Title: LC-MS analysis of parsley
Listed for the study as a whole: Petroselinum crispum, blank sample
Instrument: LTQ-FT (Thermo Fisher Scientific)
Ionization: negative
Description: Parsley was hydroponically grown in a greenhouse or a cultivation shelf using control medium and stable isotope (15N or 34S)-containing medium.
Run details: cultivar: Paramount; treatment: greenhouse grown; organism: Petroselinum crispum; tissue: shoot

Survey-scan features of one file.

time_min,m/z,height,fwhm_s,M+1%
100.39,997.575,2.5e4,22,59
100.72,821.469,7.4e4,12,40
100.72,743.414,4.2e4,22,42
100.72,799.501,1.7e4,17,58
100.80,677.406,6.2e4,27,38
100.80,649.142,2.0e4,93,-
101.01,893.512,1.8e4,17,-
101.55,821.469,2.4e4,13,43
101.64,761.485,2.4e4,13,46
101.72,407.266,3.9e4,214,-
101.72,409.333,1.7e4,17,32
101.81,453.271,3.3e4,243,18
101.81,519.337,2.1e4,86,40
102.10,871.522,2.9e4,12,49
102.14,725.464,5.3e4,25,46
102.26,807.491,3.1e4,15,56
102.30,805.475,6.0e4,13,40
102.30,759.469,3.3e4,13,42
102.60,848.504,3.2e4,25,68
102.72,742.506,8.0e4,12,40
102.72,1078.768,6.3e4,10,82
102.72,832.519,4.8e4,10,-
102.72,758.501,4.6e4,10,-
102.72,1071.790,2.9e4,15,-
102.72,836.478,2.3e4,10,-
102.72,605.241,2.1e4,12,33
102.72,802.512,1.8e4,15,-
102.76,429.214,3.0e4,37,17
102.80,847.501,6.3e4,30,-
102.85,755.459,1.9e4,22,42
103.06,1000.867,6.3e4,199,33
103.10,715.592,2.8e4,222,-
103.10,411.348,2.3e4,20,32
103.56,999.864,8.7e4,199,-
103.64,688.582,8.1e4,224,-
103.64,727.479,3.1e4,25,47
103.68,761.598,2.2e4,224,-
103.85,953.859,2.7e4,201,-
103.98,707.417,2.7e4,18,43
103.98,946.127,1.9e4,10,78
104.02,661.411,3.8e4,20,41
104.02,954.862,1.9e4,204,-
104.23,430.974,2.4e4,79,-
104.28,835.522,2.7e4,20,48
104.40,1037.510,2.4e4,23,47
104.44,907.544,4.1e4,23,49
104.44,943.520,3.8e4,25,56
104.44,1021.535,3.2e4,23,59
104.62,704.569,1.9e4,149,-
104.74,678.553,2.5e4,58,-
104.91,677.550,6.9e4,61,-
104.95,679.547,2.5e4,61,-
105.14,635.162,4.5e4,10,27
105.18,1382.967,7.3e4,16,25
105.18,1465.969,5.9e4,23,-
105.18,774.649,4.6e4,16,24
105.18,1482.960,3.9e4,23,41
105.18,190.929,3.5e4,23,-
105.18,547.094,2.9e4,13,11
105.18,605.152,2.6e4,13,27
105.18,480.794,2.5e4,18,-
105.18,1282.973,2.3e4,21,29
105.18,575.125,1.8e4,10,26
105.21,1365.975,6.5e4,23,25
105.21,626.724,3.5e4,18,46
105.21,190.928,3.0e4,9,-
105.21,353.849,2.6e4,17,-
105.25,1265.983,3.4e4,23,27
105.38,1205.960,1.8e4,26,-
